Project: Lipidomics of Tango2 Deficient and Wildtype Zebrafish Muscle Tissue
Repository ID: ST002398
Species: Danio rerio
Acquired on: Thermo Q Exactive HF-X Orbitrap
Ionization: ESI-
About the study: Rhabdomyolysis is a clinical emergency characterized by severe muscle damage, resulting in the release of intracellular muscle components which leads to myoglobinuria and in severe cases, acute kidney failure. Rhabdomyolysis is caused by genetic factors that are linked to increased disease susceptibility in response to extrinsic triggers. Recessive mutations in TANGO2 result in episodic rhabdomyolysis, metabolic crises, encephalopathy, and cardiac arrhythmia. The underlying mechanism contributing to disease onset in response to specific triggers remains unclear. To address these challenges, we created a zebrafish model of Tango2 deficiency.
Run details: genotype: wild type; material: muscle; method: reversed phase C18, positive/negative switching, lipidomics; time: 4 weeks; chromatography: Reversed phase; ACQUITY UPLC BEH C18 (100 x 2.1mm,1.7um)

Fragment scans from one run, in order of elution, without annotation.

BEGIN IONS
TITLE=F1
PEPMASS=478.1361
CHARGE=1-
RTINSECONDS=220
281.2490 100
405.1062 46
125.8724 22
196.0378 11
126.8803 10
157.8626 5
78.9580 5
141.8678 4
140.0111 4
168.8915 3
155.8832 3
219.1130 2
214.0481 2
478.1342 2
159.8778 1
END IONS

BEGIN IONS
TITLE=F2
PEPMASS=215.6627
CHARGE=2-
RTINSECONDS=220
125.8725 100
157.8626 29
194.9870 12
126.8800 9
166.9917 7
170.8704 5
153.1275 5
60.6973 4
195.0068 4
182.8592 4
159.0423 3
197.1182 3
128.9952 3
197.6777 2
68.3005 2
73.7309 2
82.0285 2
52.0694 2
76.3698 2
END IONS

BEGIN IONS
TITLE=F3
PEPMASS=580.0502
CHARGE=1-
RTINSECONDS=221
580.0503 100
367.0351 7
215.7950 7
560.0427 2
559.0393 2
534.2515 1
491.0455 1
127.8698 1
78.9578 1
246.8870 1
102.8496 1
179.9469 1
469.4579 1
422.9799 1
END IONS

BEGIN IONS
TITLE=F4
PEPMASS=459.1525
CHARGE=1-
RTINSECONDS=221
245.0910 100
459.1513 27
219.0008 12
158.8457 4
162.8392 4
257.0385 3
426.1903 3
63.9848 3
217.0016 2
END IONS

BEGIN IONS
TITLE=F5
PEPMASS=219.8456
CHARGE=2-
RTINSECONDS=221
219.8455 100
160.8416 8
215.0464 4
215.0726 2
201.8352 2
202.8870 2
129.8662 2
201.8797 1
184.8761 1
60.9245 1
159.8936 1
175.9940 1
178.9927 1
END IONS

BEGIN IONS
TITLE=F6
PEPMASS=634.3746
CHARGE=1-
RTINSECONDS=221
349.2757 100
215.0595 65
215.0230 36
60.9243 17
215.0916 14
214.9949 11
60.9203 9
474.9007 9
211.8092 8
247.8576 8
214.9428 7
END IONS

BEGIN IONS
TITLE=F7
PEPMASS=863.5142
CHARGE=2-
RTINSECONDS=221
435.0171 100
301.7094 73
650.0536 54
702.6738 37
580.0532 34
END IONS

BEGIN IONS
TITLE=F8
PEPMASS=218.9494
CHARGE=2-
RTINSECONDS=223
174.9899 100
160.8416 93
215.8256 85
198.9993 78
178.9930 63
170.9871 51
198.9819 40
215.8514 35
190.9918 32
132.9902 30
60.7550 25
175.0370 24
201.8786 18
171.0039 17
201.8353 16
154.9927 15
179.0095 14
135.0238 14
152.9956 13
202.8865 13
129.8665 13
196.6978 13
83.5038 12
184.8762 12
50.1826 11
51.6659 11
121.9338 11
128.3112 10
104.5675 10
END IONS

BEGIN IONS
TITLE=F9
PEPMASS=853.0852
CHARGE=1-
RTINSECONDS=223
853.0870 100
730.5093 26
423.3030 24
141.0318 22
90.9451 21
310.3781 21
146.8777 19
END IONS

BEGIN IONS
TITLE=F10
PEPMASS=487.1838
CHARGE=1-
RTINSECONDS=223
289.2964 100
288.2931 50
290.2993 49
259.1070 26
487.1844 17
73.0396 16
196.0378 12
78.9581 10
140.0110 6
197.0407 5
184.9499 4
215.7504 3
214.0482 2
446.9887 2
85.0395 2
198.0412 2
152.9964 1
141.0145 1
65.0964 1
177.0289 1
END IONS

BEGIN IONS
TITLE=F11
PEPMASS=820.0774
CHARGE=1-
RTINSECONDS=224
820.0793 100
61.9873 21
626.4423 20
187.0036 19
END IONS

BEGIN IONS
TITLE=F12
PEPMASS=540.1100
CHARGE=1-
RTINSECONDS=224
255.2336 100
431.1028 70
127.8692 33
429.1055 32
480.3077 20
125.8723 19
128.8773 11
143.8640 10
224.0690 10
79.0734 9
486.8547 9
504.1281 9
124.1306 8
END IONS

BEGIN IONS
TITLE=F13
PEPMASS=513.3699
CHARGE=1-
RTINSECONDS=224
288.2932 100
405.1058 12
224.0694 10
78.9582 7
125.8725 5
60.9202 3
168.0417 3
242.0789 3
316.7676 3
160.8419 2
137.1025 2
67.0464 2
70.0525 2
138.9195 2
141.8703 2
END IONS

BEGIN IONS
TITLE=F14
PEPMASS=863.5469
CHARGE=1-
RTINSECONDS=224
216.2052 100
213.0145 28
371.0927 11
596.1611 11
488.1655 10
322.7174 10
END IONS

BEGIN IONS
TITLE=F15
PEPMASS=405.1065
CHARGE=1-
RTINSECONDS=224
405.1059 100
126.8803 66
125.8725 31
216.2043 12
385.0084 6
364.9955 4
157.8623 3
324.9904 2
269.2480 2
279.2344 2
344.9960 2
260.9963 1
54.0212 1
END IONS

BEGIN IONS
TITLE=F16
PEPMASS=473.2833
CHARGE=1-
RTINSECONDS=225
473.2835 100
125.8725 7
127.8693 5
205.1597 5
428.0939 3
429.0851 2
60.9217 2
457.2555 2
179.1562 1
247.0774 1
200.2053 1
END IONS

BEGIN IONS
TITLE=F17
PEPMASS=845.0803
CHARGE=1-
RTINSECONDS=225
219.1193 100
219.0942 86
651.8075 36
279.0091 35
73.0877 33
71.9421 31
84.1064 31
END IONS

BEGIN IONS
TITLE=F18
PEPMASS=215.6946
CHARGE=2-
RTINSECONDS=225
125.8724 100
157.8626 28
194.9877 9
126.8806 8
166.9927 5
219.1201 5
197.1180 4
170.8708 3
128.9956 3
159.0424 3
60.5683 3
122.8937 2
59.0129 2
153.1285 2
195.0056 2
116.9950 2
182.8593 2
127.8692 2
193.7059 2
115.8545 2
96.9589 2
74.0047 2
87.0078 2
END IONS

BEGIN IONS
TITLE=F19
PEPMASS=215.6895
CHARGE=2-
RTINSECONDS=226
125.8724 100
157.8626 27
194.9876 10
126.8799 7
166.9925 5
60.7664 4
170.8708 4
195.0066 3
153.1273 3
128.9955 2
122.8934 2
182.8588 2
159.0423 2
171.1027 2
127.8700 2
208.2010 2
174.2597 2
51.8312 2
153.0912 1
END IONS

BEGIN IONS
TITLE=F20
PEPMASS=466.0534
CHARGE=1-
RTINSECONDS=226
164.8356 100
466.0554 25
78.9581 22
162.8387 10
269.2496 8
168.0429 8
377.2477 5
429.0902 2
429.9976 2
163.8394 2
127.8699 2
198.8834 2
416.4935 2
146.9378 2
403.8292 1
130.9749 1
311.8918 1
196.0369 1
END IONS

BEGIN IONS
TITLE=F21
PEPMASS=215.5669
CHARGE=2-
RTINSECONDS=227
125.8725 100
157.8626 27
194.9871 14
166.9924 7
126.8801 6
182.8601 6
128.9947 4
170.8699 4
159.0416 4
153.1281 3
197.1180 3
60.9216 3
60.9187 3
195.0052 3
171.1022 3
164.9960 2
127.8695 2
122.8934 2
195.9895 2
167.0091 2
186.9974 2
139.6173 2
78.6521 2
58.2853 2
60.9296 2
168.5141 1
68.2611 1
END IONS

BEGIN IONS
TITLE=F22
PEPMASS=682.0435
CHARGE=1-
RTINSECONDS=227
453.0338 100
682.0399 51
213.0144 45
78.9581 25
143.0109 23
650.0539 9
653.3009 6
229.0099 5
406.6895 5
79.0795 5
407.3044 5
92.9951 5
END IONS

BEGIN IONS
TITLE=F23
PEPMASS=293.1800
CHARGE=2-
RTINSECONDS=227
293.1797 100
96.9592 49
252.9879 3
272.9983 3
217.5232 2
217.4971 2
212.9982 1
91.9273 1
244.9828 1
264.9879 1
249.4336 1
301.7103 1
60.6276 1
78.3307 1
60.6241 1
193.1578 1
103.9193 1
252.9028 1
284.1837 1
93.9665 1
155.4975 1
167.5162 1
222.8459 1
62.2330 1
END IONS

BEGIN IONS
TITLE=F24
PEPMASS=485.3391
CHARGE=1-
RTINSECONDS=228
288.2931 100
196.0380 11
485.3392 7
78.9579 5
140.0106 4
214.0484 2
152.9948 1
END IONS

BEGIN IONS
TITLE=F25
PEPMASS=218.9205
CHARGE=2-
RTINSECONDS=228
160.8415 100
174.9899 52
215.4076 46
198.9996 31
198.9815 25
178.9927 24
170.9868 21
215.3815 20
201.8346 18
190.9917 17
129.8663 15
60.8223 11
175.0364 11
184.8764 9
202.8860 9
171.0040 8
135.0242 8
132.9899 6
127.8685 6
222.4341 5
134.7311 5
95.8276 5
98.4677 5
154.9922 5
227.8617 5
54.3147 5
END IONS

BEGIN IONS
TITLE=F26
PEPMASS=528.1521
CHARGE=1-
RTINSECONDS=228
455.1201 100
125.8723 51
126.8802 26
127.8690 13
157.8625 13
128.8778 10
141.8673 8
155.8836 8
168.8911 7
160.8421 6
159.8778 4
528.1533 3
159.8599 3
109.1349 3
END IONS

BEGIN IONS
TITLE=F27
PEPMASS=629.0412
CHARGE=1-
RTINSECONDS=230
629.0397 100
60.9215 5
160.8423 4
162.8387 3
609.0330 2
325.2722 2
91.0421 2
136.8867 2
166.1189 1
END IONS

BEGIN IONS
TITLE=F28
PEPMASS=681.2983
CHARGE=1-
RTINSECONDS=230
215.9424 100
453.0346 83
78.9583 54
452.0380 50
213.0143 38
143.0108 32
681.2976 25
653.2983 16
215.9167 12
269.0509 9
222.2115 9
67.9094 8
END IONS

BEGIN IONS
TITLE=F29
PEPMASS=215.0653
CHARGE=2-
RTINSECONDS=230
125.8725 100
194.9870 37
157.8622 30
182.8582 29
166.9928 23
219.1353 12
195.0066 11
153.1277 10
159.0423 10
215.0686 9
128.9949 9
126.8803 7
116.9947 6
122.8934 6
170.8700 6
171.1021 5
175.0012 5
60.5680 5
197.1179 4
127.8711 4
170.9451 4
141.9108 4
101.0278 4
162.9040 3
204.2562 3
109.5173 3
69.6426 3
104.9057 3
138.2328 3
68.3259 3
59.0124 3
61.2645 3
63.8210 3
END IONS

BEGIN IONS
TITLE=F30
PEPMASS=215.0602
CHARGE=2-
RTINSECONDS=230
125.8725 100
194.9879 40
182.8595 34
157.8630 31
166.9924 25
219.1205 15
195.0072 10
159.0426 9
126.8805 8
197.1186 8
153.1283 8
128.9956 7
116.9951 7
171.1030 6
122.8934 6
186.9999 6
60.5665 5
59.0129 5
127.8699 5
175.0002 5
164.9957 4
167.0079 4
170.8720 4
120.5403 4
177.9406 4
186.8993 4
87.8174 4
126.4690 3
157.1887 3
73.0287 3
115.3147 3
125.0970 3
141.4030 3
END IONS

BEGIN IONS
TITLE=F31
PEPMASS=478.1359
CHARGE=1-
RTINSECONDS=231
405.1064 100
125.8725 53
126.8803 23
281.2491 14
141.8675 10
157.8624 10
168.8912 8
155.8832 6
478.1356 4
159.8781 2
60.9213 2
196.0387 1
279.2338 1
197.8951 1
END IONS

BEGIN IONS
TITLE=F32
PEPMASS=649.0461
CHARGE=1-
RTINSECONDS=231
649.0462 100
435.0237 20
213.0152 4
580.0533 3
629.0439 3
347.0123 3
367.0195 2
62.0328 2
387.0254 2
374.4547 2
238.1901 2
55.0350 2
54.0389 2
END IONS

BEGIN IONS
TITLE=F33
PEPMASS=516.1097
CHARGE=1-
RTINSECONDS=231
407.1045 100
405.1070 51
127.8693 35
125.8726 24
480.1329 15
128.8770 13
162.8382 12
126.8801 10
478.1340 9
159.8590 8
157.8801 7
143.8641 6
170.8868 6
155.8823 6
160.8418 6
168.8916 6
514.4341 5
257.2155 5
195.1915 5
201.9438 4
244.9551 4
END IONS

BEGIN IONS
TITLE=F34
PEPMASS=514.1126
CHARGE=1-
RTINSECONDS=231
405.1064 100
288.2932 47
125.8725 42
289.2979 14
126.8799 13
217.7746 13
478.1348 12
157.8626 8
155.8835 8
168.8914 7
160.8412 6
217.8002 6
141.8672 5
486.0658 4
224.0697 4
412.9715 3
96.1243 2
END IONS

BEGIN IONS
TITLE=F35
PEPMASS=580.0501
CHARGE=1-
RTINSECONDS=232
580.0504 100
367.0361 9
219.0024 4
560.0405 2
559.0421 1
107.9430 1
113.9099 1
69.8916 1
END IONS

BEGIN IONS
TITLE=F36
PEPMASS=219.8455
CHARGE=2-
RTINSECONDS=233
219.8455 100
160.8417 23
201.8345 3
184.8764 2
202.8867 1
201.8805 1
129.8666 1
125.8721 1
159.8931 1
60.5671 1
END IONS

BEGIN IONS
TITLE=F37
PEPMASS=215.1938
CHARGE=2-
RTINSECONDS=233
125.8725 100
194.9870 29
157.8623 26
182.8591 25
166.9922 17
195.0072 8
153.1278 7
126.8800 7
128.9950 6
197.1179 6
171.1026 6
122.8935 5
116.9949 4
167.0101 4
159.0418 4
125.0970 4
170.8713 3
60.6936 3
78.9176 3
101.7621 3
164.9962 3
186.9996 3
213.2804 3
175.0008 3
180.4327 3
153.1416 3
54.7955 3
150.5405 2
198.6364 2
50.4841 2
50.8197 2
64.0397 2
95.0128 2
51.9232 2
END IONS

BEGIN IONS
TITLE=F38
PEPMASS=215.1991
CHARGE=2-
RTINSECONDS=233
125.8724 100
157.8627 30
194.9872 25
182.8588 20
166.9925 15
128.9951 9
195.0065 8
126.8804 8
153.1281 6
219.1232 5
116.9948 5
219.0981 5
159.0424 5
197.1185 5
122.8929 5
170.8709 4
171.1023 3
167.0084 3
60.5643 3
78.9179 2
126.9988 2
145.6006 2
186.9992 2
73.0287 2
189.2259 2
60.5672 2
167.9453 2
102.7770 2
54.3381 2
127.8691 2
55.8241 2
142.8608 2
END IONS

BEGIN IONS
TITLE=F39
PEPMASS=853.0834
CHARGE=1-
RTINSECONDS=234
853.0905 100
60.9188 39
702.5266 28
524.9642 27
60.9255 25
END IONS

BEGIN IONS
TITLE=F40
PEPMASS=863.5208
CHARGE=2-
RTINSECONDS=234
215.9512 100
435.0196 39
629.0419 13
580.0450 12
367.0143 11
END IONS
